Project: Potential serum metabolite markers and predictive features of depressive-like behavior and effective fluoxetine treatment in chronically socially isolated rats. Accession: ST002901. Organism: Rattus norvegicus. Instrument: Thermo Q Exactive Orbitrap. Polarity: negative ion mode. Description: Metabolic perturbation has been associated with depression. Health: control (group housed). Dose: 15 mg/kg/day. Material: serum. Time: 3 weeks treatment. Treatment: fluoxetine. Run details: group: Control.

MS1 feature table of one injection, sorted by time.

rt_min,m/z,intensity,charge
23.03,241.9164,1.4e4,-
23.20,132.0315,8.1e3,-
23.25,160.8430,5.3e5,-
23.25,164.8370,1.6e5,-
23.25,112.9911,1.9e4,-
23.25,112.9837,1.9e4,-
23.25,112.9831,1.9e4,-
23.25,139.0048,9.0e3,-
23.31,116.9085,2.5e5,-
23.31,120.9025,8.4e4,-
23.31,89.0486,3.2e4,-
23.31,89.0343,2.9e4,-
23.31,94.0054,1.0e4,-
23.36,89.0027,4.7e4,-
23.36,146.9246,2.7e4,-
23.36,89.0138,1.9e4,-
23.42,129.0570,3.0e5,-
23.42,116.9299,1.5e5,-
23.48,129.0206,2.0e4,-
23.53,89.0344,3.3e4,-
23.59,103.9532,1.0e4,-
23.64,129.0571,2.9e5,-
23.64,116.9085,2.4e5,-
23.64,121.0308,1.2e5,-
23.64,77.0157,1.4e4,-
23.70,146.9398,3.6e5,-
23.70,160.8979,3.6e4,-
23.70,86.0253,8.2e3,-
23.70,159.9803,8.0e3,-
23.75,123.0101,8.6e3,-
23.75,118.0605,7.9e3,-
23.81,75.0090,3.6e5,-
23.81,116.9085,2.4e5,-
23.81,126.0209,3.1e4,-
23.81,89.0157,2.5e4,-
23.81,89.0486,2.5e4,-
23.81,324.9239,1.9e4,-
23.81,302.9419,1.1e4,-
23.81,112.0055,9.9e3,-
23.81,360.9741,9.9e3,-
23.81,173.1191,8.3e3,-
23.86,61.9883,4.5e5,-
23.86,122.0261,1.3e5,-
23.86,72.9932,3.9e4,-
23.86,127.9406,1.5e4,-
23.86,129.0401,9.2e3,-
23.92,134.8664,4.6e5,-
23.92,89.0222,2.2e5,-
23.92,121.0308,1.3e5,-
23.92,89.0474,5.4e4,-
23.92,191.9294,1.6e4,-
23.92,87.0207,7.9e3,-
23.97,86.0002,1.3e5,-
24.03,61.9883,4.5e5,-
24.03,256.9367,1.3e4,-
24.08,89.0025,4.7e4,-
24.08,84.9436,1.9e4,-
24.08,394.8905,8.6e3,-
24.14,140.8693,1.1e4,-
24.14,470.8540,8.4e3,-
24.14,184.8585,8.0e3,-
24.19,176.8271,3.7e4,-
24.19,182.8602,2.0e4,-
24.19,110.9443,1.8e4,-
24.19,201.8486,1.5e4,-
24.19,94.0395,1.4e4,-
24.19,138.8724,1.1e4,-
24.19,188.8949,8.5e3,-
24.25,75.0090,3.5e5,-
24.25,129.0571,2.7e5,-
24.25,174.8297,1.2e5,-
24.25,197.8529,6.0e4,-
24.25,198.9234,6.0e4,-
24.25,224.8888,5.9e4,-
24.25,186.9154,5.8e4,-
24.25,154.9340,5.6e4,-
24.25,136.8733,5.5e4,-
24.25,188.9124,5.2e4,-
24.25,180.8630,4.9e4,-
24.25,222.8917,4.9e4,-
24.25,134.8765,4.8e4,-
24.25,178.8659,3.7e4,-
24.25,191.8434,3.3e4,-
24.25,173.8321,3.3e4,-
24.25,200.9203,3.1e4,-
24.25,156.9307,2.5e4,-
24.25,202.9191,2.3e4,-
24.25,190.9112,2.1e4,-
24.25,228.8841,1.5e4,-
24.25,138.8703,1.5e4,-
24.25,195.8381,1.2e4,-
24.25,386.8412,1.2e4,-
24.25,175.8291,1.0e4,-
24.25,180.9246,8.8e3,-
24.25,182.9221,7.9e3,-
24.31,158.9295,1.6e4,-
24.31,112.9413,1.1e4,-
24.36,98.9078,1.5e4,-
24.36,77.0156,1.4e4,-
24.42,168.8372,4.2e5,-
24.42,120.9025,7.2e4,-
24.42,195.8559,5.0e4,-
24.42,226.8865,3.1e4,-
24.42,199.8503,3.1e4,-
24.42,368.9501,8.7e3,-
24.42,262.7996,8.1e3,-
24.42,222.8732,8.1e3,-
24.47,170.8343,5.9e5,1
24.47,61.9882,4.3e5,-
24.47,188.9499,7.9e4,-
24.47,193.8402,3.4e4,-
24.53,258.9157,3.2e4,-
24.53,178.8161,9.7e3,-
24.58,129.0570,2.8e5,-
24.58,157.8731,7.6e4,-
24.58,89.0030,4.8e4,-
24.58,145.0518,4.7e4,-
24.69,89.0465,2.0e4,-
24.81,207.9191,1.6e4,-
24.86,160.8431,6.3e5,-
24.86,232.9756,1.5e4,-
24.92,116.9085,2.2e5,-
24.92,89.0476,4.8e4,-
24.97,61.9883,5.1e5,-
24.97,118.9054,2.3e5,-
24.97,155.8753,1.7e5,-
24.97,86.0002,1.7e5,-
24.97,183.8490,4.8e4,-
24.97,321.8718,8.2e3,-
25.03,144.9444,2.3e4,-
25.03,112.9911,1.6e4,-
25.03,234.9549,1.4e4,-
25.03,91.0074,1.3e4,-
25.03,89.0419,1.2e4,-
25.09,112.9905,1.9e4,-
25.14,144.9605,5.5e4,-
25.14,199.8875,8.5e3,-
25.20,86.0002,1.5e5,-
25.20,120.9025,6.3e4,-
25.25,336.8587,4.2e4,-
25.25,89.0334,3.0e4,-
25.25,77.0157,1.3e4,-
25.25,182.8974,1.0e4,-
25.25,141.9136,9.9e3,-
25.31,61.9882,5.0e5,-
25.31,129.0571,2.6e5,-
25.31,117.0571,8.3e4,-
25.31,89.0159,2.9e4,-
25.31,254.8056,8.8e3,-
25.37,116.9085,1.9e5,-
25.37,86.0002,1.7e5,-
25.37,340.8354,7.8e3,-
25.48,89.0345,2.7e4,-
25.48,240.9112,1.3e4,-
25.53,89.0029,4.3e4,-
25.59,75.0090,3.1e5,-
25.65,103.9213,7.9e3,-
25.70,89.0474,4.3e4,-
25.76,61.9883,5.2e5,-
25.76,129.0570,2.3e5,-
25.76,86.0002,2.2e5,-
25.76,118.9054,1.9e5,-
25.76,66.0097,6.0e4,-
25.76,185.8461,3.0e4,-
25.76,282.9578,8.4e3,-
25.87,89.0021,3.2e4,-
25.93,116.9085,1.6e5,-
25.98,129.0570,2.1e5,-
25.98,112.9907,1.9e4,-
25.98,160.8500,8.3e3,-
26.04,91.0072,8.5e3,-
26.15,73.9707,5.5e4,-
26.15,208.9351,1.6e4,-
26.15,191.1086,8.9e3,-
26.21,146.9842,5.4e4,-
26.21,172.9586,1.7e4,-
26.21,235.9538,1.2e4,-
26.26,103.0411,2.5e5,-
26.26,89.0157,3.0e4,-
26.26,112.9831,1.1e4,-
26.32,141.8691,1.2e5,-
26.32,89.0474,3.4e4,-
26.43,90.0284,6.3e5,-
26.43,89.0345,2.4e4,-
26.43,162.8464,1.0e4,-
26.49,66.0097,6.8e4,-
26.49,162.8328,1.1e4,-
26.54,61.9882,5.4e5,-
26.54,129.0571,2.2e5,-
26.54,141.8691,1.8e5,-
26.60,86.0002,2.3e5,-
26.60,118.9054,1.3e5,-
26.60,138.0320,2.7e4,-
26.66,77.0157,1.2e4,-
26.71,116.9085,1.5e5,-
26.71,66.0097,7.6e4,-
26.77,89.0134,1.3e4,-
26.88,75.0090,2.6e5,-
26.88,158.8477,1.4e5,-
26.88,89.0030,3.7e4,-
26.88,157.8843,1.8e4,-
26.88,210.8678,1.6e4,-
26.88,112.9909,1.1e4,-
26.94,129.0570,2.0e5,-
26.94,162.8472,1.6e4,-
26.94,160.8498,1.3e4,-
26.94,269.0253,1.0e4,-
26.94,191.9293,8.7e3,-
26.99,135.0310,1.6e4,-
26.99,288.7665,1.1e4,-
26.99,191.8630,7.9e3,-
27.05,89.0477,3.3e4,-
27.11,91.0293,1.2e5,-
27.11,66.0097,8.9e4,-
27.16,75.0089,2.6e5,-
27.22,86.0002,2.2e5,-
27.22,103.0412,2.1e5,-
27.27,89.0341,2.2e4,-
27.27,160.8360,1.5e4,-
27.27,187.8528,8.0e3,-
27.33,185.8664,8.1e4,-
27.33,162.8330,1.6e4,-
27.33,142.8696,1.3e4,-
27.33,187.8701,8.4e3,-
27.39,159.8797,2.8e5,1
27.39,118.9054,1.4e5,-
27.39,191.8559,1.3e5,-
27.39,188.8623,3.4e4,-
27.39,163.8738,2.7e4,-
27.39,89.0149,2.0e4,-
27.39,317.8301,9.6e3,-
27.39,139.9043,8.2e3,-
27.39,170.8850,7.8e3,-
27.44,86.0001,2.2e5,-
27.44,89.0469,2.3e4,-
27.44,148.9811,1.9e4,-
27.44,315.8333,1.5e4,-
27.44,238.8585,1.0e4,-
27.50,77.0156,1.0e4,-
27.55,75.0090,2.3e5,-
27.55,190.8594,2.1e4,-
27.55,162.8474,1.3e4,-
27.55,265.8509,8.1e3,-
27.67,61.9882,5.4e5,-
27.67,89.0344,1.9e4,-
27.67,205.8402,1.7e4,-
27.72,83.0255,9.2e4,-
27.72,167.9044,8.4e3,-
27.78,90.0284,5.0e5,-
27.78,103.0412,1.7e5,-
27.78,219.8458,7.4e4,-
27.78,138.0320,3.5e4,-
27.78,261.8131,2.0e4,-
27.78,162.8344,1.1e4,-
27.78,223.8399,1.0e4,-
27.78,215.8809,8.4e3,-
27.84,75.0090,2.1e5,-
27.89,214.8806,2.6e5,-
27.89,145.8633,4.3e4,-
27.89,127.8715,2.9e4,-
27.89,139.8740,2.7e4,-
27.89,241.8992,2.6e4,-
27.89,168.8879,2.1e4,-
27.89,207.9191,1.5e4,-
27.95,141.8691,4.9e5,-
27.95,90.0284,4.8e5,-
27.95,132.8691,3.2e5,-
27.95,86.0002,2.7e5,-
27.95,143.8663,2.7e5,-
27.95,122.8955,1.4e5,-
27.95,118.9054,1.4e5,-
27.95,216.8772,7.7e4,-
27.95,125.8744,5.0e4,-
27.95,73.9707,4.9e4,-
27.95,163.9093,3.7e4,-
27.95,124.8924,3.4e4,-
27.95,180.8798,3.0e4,-
27.95,186.8984,2.9e4,-
27.95,159.8706,2.3e4,-
27.95,165.9069,2.3e4,-
27.95,253.8269,2.3e4,-
27.95,224.8275,1.6e4,-
27.95,212.8852,1.6e4,-
27.95,160.8509,1.6e4,-
27.95,183.8988,1.6e4,-
27.95,336.8588,1.2e4,-
27.95,186.8649,1.1e4,-
27.95,188.8954,1.1e4,-
27.95,187.8718,9.4e3,-
27.95,185.8966,9.1e3,-
27.95,187.8735,8.6e3,-
28.01,91.0294,1.0e5,-
28.06,89.0482,2.2e4,-
28.12,86.0002,2.4e5,1
28.12,256.8221,2.5e4,-
28.12,160.8377,1.1e4,-
28.17,87.0094,6.4e5,-
28.17,61.9882,5.2e5,-
28.17,255.8223,4.3e5,-
28.17,257.8194,3.7e5,-
28.17,259.8161,1.3e5,-
28.17,221.8429,4.3e4,-
28.17,207.8373,1.5e4,-
28.17,135.0310,1.5e4,-
28.17,89.0354,1.3e4,-
28.17,323.7355,1.2e4,-
28.17,325.7324,8.9e3,-
28.17,260.8158,8.4e3,-
28.28,123.9032,8.9e3,-
28.34,116.9085,1.2e5,-
28.34,178.8813,6.9e4,-
28.34,258.8189,2.9e4,-
28.34,137.9063,1.9e4,-
28.34,222.8303,1.7e4,-
28.34,218.8768,1.1e4,-
28.34,162.8486,9.2e3,-
28.51,164.8401,1.4e4,-
28.57,61.9884,5.3e5,-
28.68,119.9484,1.6e5,-
28.68,243.8993,3.1e4,-
28.68,89.0022,1.8e4,-
28.68,213.8899,1.3e4,-
28.73,89.0223,7.8e4,-
28.73,245.8947,1.4e4,-
28.79,87.0094,5.0e5,-
28.85,141.8692,1.7e5,-
28.85,66.0097,9.1e4,-
28.85,102.9579,5.4e4,-
28.85,193.8161,3.8e4,-
28.85,216.8812,1.5e4,-
28.91,86.0002,2.6e5,-
28.91,75.0090,1.6e5,-
28.91,201.8028,8.8e4,-
28.91,89.0280,8.1e4,-
28.91,138.0320,3.7e4,-
28.91,215.8865,8.8e3,-
28.96,89.0213,2.3e4,-
29.02,116.9085,1.3e5,-
29.02,89.0347,9.3e3,-
29.08,89.0342,1.1e4,-
29.19,61.9883,6.6e5,-
29.19,116.9085,1.4e5,-
29.19,120.9025,5.0e4,-
29.31,83.0256,7.7e4,-
29.31,115.9220,4.7e4,-
29.37,89.0028,1.6e4,-
29.48,160.8431,4.7e5,-
29.54,103.0411,7.7e4,-
29.54,102.9579,5.0e4,-
29.60,86.0002,2.1e5,-
29.60,75.0089,1.2e5,-
29.60,89.0279,5.7e4,-
29.65,89.0479,1.5e4,-
29.71,132.8691,1.5e5,-
29.71,108.9032,9.8e3,-
29.83,86.0001,2.2e5,-
29.89,92.0351,3.3e5,-
29.89,89.0471,1.5e4,-
30.01,116.9085,1.6e5,-
30.13,90.0284,2.3e5,-
30.13,138.0320,3.4e4,-
30.13,152.8848,1.4e4,-
30.19,120.9025,6.1e4,-
30.24,134.8961,7.9e4,-
30.24,89.0348,1.2e4,-
30.36,89.0026,1.4e4,-
30.42,115.9220,1.0e5,-
30.42,150.8877,1.5e4,-
30.48,86.0001,2.8e5,-
30.48,83.0255,1.0e5,-
30.48,144.9246,5.7e4,-
30.48,89.0153,8.2e3,-
30.54,92.9287,2.1e5,-
30.54,118.9054,1.8e5,-
30.54,66.0097,9.3e4,-
30.54,89.0279,5.2e4,-
30.54,89.0476,1.3e4,-
30.54,112.9897,1.0e4,-
30.71,134.8962,6.7e4,-
30.77,90.0284,2.1e5,-
30.89,91.0043,3.6e5,-
30.89,96.0099,5.4e4,-
30.95,137.0257,1.4e4,-
31.01,87.0094,2.6e5,-
31.01,138.0320,3.5e4,-
31.07,91.0044,3.6e5,-
31.07,86.0002,2.8e5,-
31.07,83.0255,1.0e5,-
31.07,103.0411,5.1e4,-
31.13,92.0352,2.6e5,-
31.13,160.8430,2.0e5,-
31.19,144.9246,6.0e4,-
31.25,134.8962,9.6e4,-
31.25,89.0020,8.7e3,-
31.31,96.0099,5.9e4,-
31.37,144.9246,6.2e4,-
31.37,138.0320,3.7e4,-
31.37,137.0258,1.4e4,-
31.37,89.0480,9.3e3,-
31.43,160.8430,1.6e5,-
31.72,96.0099,6.6e4,-
31.78,89.0223,4.5e4,-
31.84,138.0320,3.9e4,-
31.90,115.9221,1.2e5,-
31.90,120.9025,6.3e4,-
31.96,86.0001,2.8e5,-
31.96,83.0255,1.0e5,-
31.96,103.0411,4.9e4,-
32.14,134.8961,1.0e5,-
32.37,138.0321,3.6e4,-
32.61,91.0043,3.3e5,-
32.61,86.0002,2.8e5,-
32.61,87.0094,2.6e5,-
32.61,144.9246,7.2e4,-
